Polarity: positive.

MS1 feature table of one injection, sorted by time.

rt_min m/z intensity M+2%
0.70 468.880 2.8e1 -
0.70 757.757 2.7e1 -
0.70 153.034 2.7e1 -
0.70 336.903 2.7e1 -
0.70 514.769 1.7e1 -
0.70 885.232 1.6e1 -
0.71 702.733 7.5e1 -
0.71 524.866 7.3e1 -
0.71 412.899 7.2e1 -
0.71 525.866 7.1e1 -
0.71 612.840 6.4e1 -
0.71 674.766 6.3e1 -
0.71 556.824 5.8e1 -
0.71 614.823 5.2e1 -
0.71 584.844 4.6e1 -
0.71 100.030 4.6e1 -
0.71 754.792 4.4e1 -
0.71 298.930 4.2e1 -
0.71 110.319 3.7e1 -
0.71 105.008 3.6e1 -
0.71 529.832 3.5e1 -
0.71 110.684 3.3e1 -
0.71 129.042 3.1e1 -
0.71 899.715 2.8e1 -
0.71 232.918 2.5e1 -
0.71 110.549 2.4e1 -
0.71 752.797 2.4e1 -
0.71 753.802 2.3e1 -
0.71 398.801 2.3e1 -
0.71 116.989 2.1e1 -
0.71 866.735 1.3e1 -
0.72 526.861 7.3e1 -
0.72 482.823 4.7e1 -
0.72 675.771 4.5e1 -
0.72 327.880 4.4e1 -
0.72 785.752 3.6e1 -
0.72 285.883 3.5e1 -
0.72 871.738 3.2e1 -
0.72 243.012 2.7e1 -
0.72 110.267 2.1e1 -
0.73 441.850 7.0e1 -
0.73 498.870 4.5e1 -
0.73 130.022 3.4e1 -
0.73 499.861 3.3e1 -
0.73 297.929 3.1e1 -
0.73 329.881 2.7e1 -
0.73 265.922 2.6e1 -
0.73 233.916 1.9e1 -
0.73 560.784 1.5e1 -
0.74 450.878 5.4e1 -
0.74 500.864 3.3e1 -
0.79 971.406 4.5e1 -
0.79 1032.392 7.1e1 -
0.79 1098.323 5.9e1 -
0.79 1288.229 5.3e1 -
0.84 484.673 5.9e1 -
0.85 120.070 6.8e1 -
0.85 298.980 5.4e1 -
0.85 312.803 3.0e1 -
0.85 176.895 2.9e1 -
0.86 252.965 5.2e1 -
0.87 118.090 2.1e1 -
0.88 203.047 6.8e1 -
0.88 249.030 5.5e1 -
0.90 265.007 6.9e1 -
0.91 1228.246 2.8e1 -
0.92 115.044 3.8e1 -
0.93 146.093 6.9e1 -
0.93 1032.212 6.0e1 -
0.93 514.087 3.6e1 -
0.93 991.220 3.4e1 -
0.93 1741.880 2.9e1 -
0.94 835.182 5.1e1 -
0.94 1067.225 5.1e1 -
0.94 643.118 4.3e1 -
0.94 120.069 3.8e1 -
0.94 189.035 2.7e1 -
0.94 645.121 2.5e1 -
0.95 885.162 6.9e1 -
0.95 279.036 6.8e1 -
0.95 541.102 5.8e1 -
0.95 381.521 4.8e1 -
0.95 525.624 4.3e1 -
0.95 690.125 3.6e1 -
0.95 673.114 2.9e1 -
0.96 279.031 6.9e1 -
0.96 576.050 6.6e1 -
0.96 264.014 6.3e1 -
0.96 133.061 3.5e1 -
0.96 740.096 3.2e1 -
0.96 106.053 2.8e1 -
0.96 449.152 1.9e1 -
0.96 558.034 2.8e1 -
0.96 354.088 2.8e1 -
0.97 1139.139 6.8e1 -
0.97 805.114 5.5e1 -
0.97 481.993 1.6e1 -
0.98 247.034 6.5e1 -
0.98 965.083 5.7e1 -
0.98 1581.156 4.7e1 -
0.98 801.066 2.0e1 -
0.98 1482.178 2.0e1 -
0.98 1221.109 1.7e1 -
0.99 280.935 5.8e1 -
0.99 244.982 5.1e1 -
0.99 861.052 4.7e1 -
0.99 116.038 1.7e1 -
1.00 489.155 7.1e1 -
1.00 1239.082 5.2e1 78
1.00 1202.131 3.8e1 -
1.01 454.981 6.9e1 -
1.01 499.082 3.9e1 -
1.01 1140.116 3.1e1 -
1.01 805.101 4.8e1 -
1.01 1223.140 2.0e1 -
1.01 293.043 1.9e1 -
1.01 531.020 1.9e1 -
1.01 131.053 1.8e1 -
1.01 433.002 1.8e1 -
1.02 873.995 2.7e1 -
1.02 455.078 2.5e1 -
1.03 776.055 4.9e1 -
1.03 165.052 4.5e1 -
1.03 777.042 3.2e1 -
1.03 517.973 2.9e1 -
1.04 707.162 6.7e1 -
1.04 325.094 5.7e1 -
1.04 182.075 1.3e1 -
1.05 739.093 6.9e1 -
1.05 837.065 5.6e1 29
1.05 775.064 4.2e1 -
1.05 123.052 3.0e1 -
1.05 475.145 2.9e1 -
1.05 477.126 2.4e1 -
1.05 105.115 1.6e1 -
1.06 836.059 3.9e1 -
1.06 145.050 3.8e1 -
1.06 541.092 2.4e1 -
1.06 1216.071 2.0e1 -
1.06 109.031 1.5e1 -
1.07 397.014 3.2e1 -
1.07 493.966 1.8e1 -
1.08 494.983 4.1e1 -
1.08 102.062 3.1e1 -
1.08 149.063 1.4e1 -
1.09 776.056 2.6e1 -
1.10 432.992 2.2e1 -
1.10 897.030 1.5e1 -
1.10 304.140 1.2e1 -
1.11 143.031 1.3e1 -
1.12 157.014 2.9e1 -
1.12 205.946 1.6e1 -
1.12 577.078 1.2e1 -
1.12 499.078 3.2e1 -
1.13 113.968 1.3e1 -
1.14 264.010 3.3e1 -
1.14 367.979 1.9e1 -
1.14 777.061 1.6e1 -
1.15 837.051 3.1e1 -
1.15 440.001 1.3e1 -
1.16 531.023 4.1e1 -
1.16 123.050 3.2e1 -
1.16 489.152 2.9e1 -
1.17 134.048 3.9e1 -
1.18 277.023 5.2e1 -
1.18 325.094 2.9e1 -
1.18 141.961 1.7e1 -
1.18 738.091 4.4e1 -
1.19 129.022 2.6e1 -
1.20 113.966 1.4e1 -
1.21 102.059 2.0e1 -
1.21 545.093 1.1e1 -
1.22 118.088 3.4e1 -
1.23 325.027 7.1e1 -
1.23 544.056 2.6e1 -
1.23 247.034 3.7e1 -
1.23 740.092 2.0e1 -
1.23 705.057 2.0e1 -
1.23 143.034 1.8e1 -
1.23 475.151 1.1e1 -
1.24 362.983 3.3e1 -
1.24 177.035 2.5e1 -
1.25 775.076 1.7e1 -
1.26 476.130 3.5e1 -
1.27 275.982 5.7e1 -
1.27 490.148 4.2e1 -
1.27 589.017 2.7e1 -
1.28 739.102 3.2e1 -
1.28 367.066 1.9e1 -
1.28 603.027 1.4e1 -
1.28 128.953 1.3e1 -
1.29 138.058 1.2e1 -
1.29 127.039 4.8e1 -
1.29 397.021 4.1e1 -
1.29 305.995 2.2e1 -
1.30 174.075 3.2e1 -
1.31 147.078 3.3e1 -
1.32 152.055 5.6e1 -
1.32 101.028 2.2e1 -
1.32 128.073 1.4e1 -
1.33 109.028 1.2e1 -
1.34 136.063 7.6e1 -
1.34 124.042 4.7e1 -
1.34 115.042 2.4e1 -
1.34 432.994 1.2e1 -
1.36 275.986 3.4e1 -
1.37 139.007 3.2e1 -
1.37 102.061 1.5e1 -
1.38 247.036 1.8e1 -
1.38 588.018 1.5e1 -
1.38 490.134 1.5e1 -
1.39 128.954 1.8e1 -
1.39 269.961 1.5e1 -
1.40 261.042 2.2e1 -
1.41 383.059 3.6e1 -
1.44 104.058 4.7e1 -
1.45 130.971 1.8e1 -
1.45 102.058 1.2e1 -
1.48 588.025 2.9e1 -
1.48 123.009 1.9e1 -
1.48 187.025 1.6e1 -
1.48 229.033 1.2e1 -
1.48 454.963 1.2e1 -
1.49 449.944 6.8e1 -
1.49 125.027 6.0e1 -
1.49 185.004 2.8e1 -
1.49 189.036 2.8e1 -
1.49 115.043 1.6e1 -
1.49 464.953 1.4e1 -
1.49 591.030 1.3e1 -
1.50 113.028 7.2e1 -
1.50 143.036 6.1e1 -
1.50 141.019 6.0e1 -
1.50 227.009 5.7e1 -
1.50 165.055 5.3e1 -
1.50 405.958 4.6e1 -
1.50 427.995 1.1e1 -
1.51 157.010 5.5e1 -
1.51 450.948 5.2e1 -
1.51 222.055 3.7e1 -
1.51 451.965 2.8e1 -
1.51 228.044 2.6e1 -
1.51 215.010 3.6e1 -
1.51 147.032 2.8e1 -
1.51 382.000 2.6e1 -
1.51 147.078 2.5e1 -
1.51 248.022 1.8e1 -
1.51 435.935 1.5e1 -
1.52 230.984 5.3e1 -
1.52 189.119 2.8e1 -
1.52 134.047 1.3e1 -
1.53 111.011 5.9e1 -
1.53 391.953 2.8e1 -
1.54 673.131 5.4e1 -
1.54 451.956 1.5e1 -
1.55 127.042 2.6e1 -
1.56 337.579 3.4e1 -
1.56 256.128 1.7e1 -
1.58 229.147 5.1e1 -
1.58 158.961 3.1e1 -
1.58 113.036 1.4e1 -
1.60 158.007 1.2e1 -
1.62 228.963 3.6e1 -
1.62 128.956 2.3e1 -
1.64 275.979 3.4e1 -
1.65 187.947 1.2e1 -
1.65 397.013 1.2e1 -
1.65 360.127 1.1e1 -
1.66 524.158 3.2e1 -
1.67 322.066 2.8e1 -
1.71 166.058 2.8e1 -
1.71 121.065 1.8e1 -
1.72 128.954 2.6e1 -
1.72 275.989 2.3e1 -
1.72 148.066 1.6e1 -
1.76 141.960 6.2e1 -
1.77 158.961 4.7e1 -
1.78 348.051 3.4e1 -
1.78 124.048 2.9e1 -
1.78 143.960 1.8e1 -
1.80 130.970 2.7e1 -
1.80 148.058 2.2e1 -
1.81 385.068 4.4e1 -
1.81 349.035 1.3e1 -
1.82 323.068 7.5e1 -
1.82 290.553 1.9e1 -
1.83 816.194 2.6e1 -
1.84 119.055 1.7e1 -
1.84 114.052 1.3e1 -
1.85 420.148 1.6e1 -
1.87 524.158 7.3e1 -
1.87 147.046 7.0e1 -
1.88 147.043 6.8e1 -
1.88 189.952 3.8e1 -
1.88 667.025 3.7e1 -
1.88 290.963 2.9e1 -
1.89 666.013 7.6e1 -
1.89 289.960 6.9e1 -
1.89 166.058 6.7e1 -
1.89 241.148 6.4e1 -
1.89 538.083 6.1e1 -
1.89 298.553 5.6e1 -
1.89 119.051 5.2e1 -
1.89 348.054 2.5e1 -
1.89 152.056 5.8e1 -
1.89 538.092 5.2e1 -
1.89 213.971 3.1e1 -
1.89 124.047 1.8e1 -
1.90 113.965 3.5e1 -
1.92 142.054 3.8e1 -
1.92 188.052 3.2e1 -
1.92 226.006 1.5e1 -
1.92 549.189 1.1e1 -
1.96 252.066 1.9e1 -
1.96 121.067 1.9e1 -
1.97 462.226 1.2e1 -
1.98 158.963 4.2e1 -
1.98 130.968 2.4e1 -
1.99 104.111 1.6e1 -
2.00 219.130 2.6e1 -
2.04 258.136 3.3e1 -
2.04 116.073 2.9e1 -
2.04 193.123 2.1e1 -
2.05 133.109 6.7e1 -
2.05 474.192 3.3e1 -
2.05 148.063 1.1e1 -
2.05 133.107 5.8e1 -
2.06 137.045 3.1e1 -
2.07 136.068 1.8e1 -
2.09 241.151 4.1e1 -
2.10 241.146 4.2e1 -
2.10 326.158 1.8e1 -
2.11 201.121 1.1e1 -
2.12 201.121 1.1e1 -
2.13 184.056 4.7e1 -
2.13 251.101 1.6e1 -
2.14 230.147 1.5e1 -
2.15 123.047 1.6e1 -
2.15 102.015 1.4e1 -
2.16 141.963 4.3e1 -
2.16 130.970 4.3e1 -
2.16 464.048 2.7e1 -
2.16 186.954 2.6e1 -
2.16 203.131 2.1e1 -
2.16 151.037 1.1e1 -
2.20 113.968 4.6e1 -
2.20 203.078 2.7e1 -
2.20 115.971 1.2e1 -
2.25 130.051 1.6e1 -
2.27 141.961 4.1e1 -
2.27 202.951 1.1e1 -
2.28 209.041 3.2e1 -
2.29 323.043 1.8e1 -
2.30 113.966 4.0e1 -
2.30 356.001 2.8e1 -
2.30 347.168 1.8e1 -
2.30 140.047 1.5e1 -
2.31 141.057 1.6e1 -
2.33 189.119 4.0e1 -
2.33 130.970 5.3e1 -
2.35 110.019 1.2e1 -
2.36 215.136 2.7e1 -
2.38 271.064 5.4e1 -
2.40 179.049 3.4e1 -
2.40 102.018 1.6e1 -
2.40 130.009 1.2e1 -
2.41 215.131 2.8e1 -
2.41 162.020 1.6e1 -
2.43 328.182 5.3e1 -
2.43 305.110 4.5e1 -
2.44 169.045 2.5e1 -
2.46 138.054 1.2e1 -
2.49 158.004 3.7e1 -
2.49 102.019 1.3e1 -
2.51 279.090 3.2e1 -
2.54 745.327 2.4e1 -
2.54 508.176 2.2e1 -
2.54 107.055 1.9e1 -
2.55 103.058 3.3e1 -
2.55 452.145 2.3e1 -
2.58 137.064 2.9e1 -
2.59 111.020 1.7e1 -
2.60 434.130 6.2e1 -
2.60 745.316 3.4e1 -
2.60 158.001 2.7e1 -
2.60 368.076 6.0e1 -
2.61 145.929 1.4e1 -
2.64 182.961 1.1e1 -
2.65 422.139 3.7e1 -
2.65 385.090 3.2e1 -
2.66 369.978 5.2e1 -
2.66 195.117 3.1e1 -
2.66 217.101 3.0e1 -
2.68 128.954 4.8e1 -
2.68 141.961 4.5e1 -
2.69 102.018 1.4e1 -
2.70 202.103 6.4e1 -
2.70 422.131 4.1e1 -
2.72 290.161 2.1e1 -
2.73 173.126 2.8e1 -
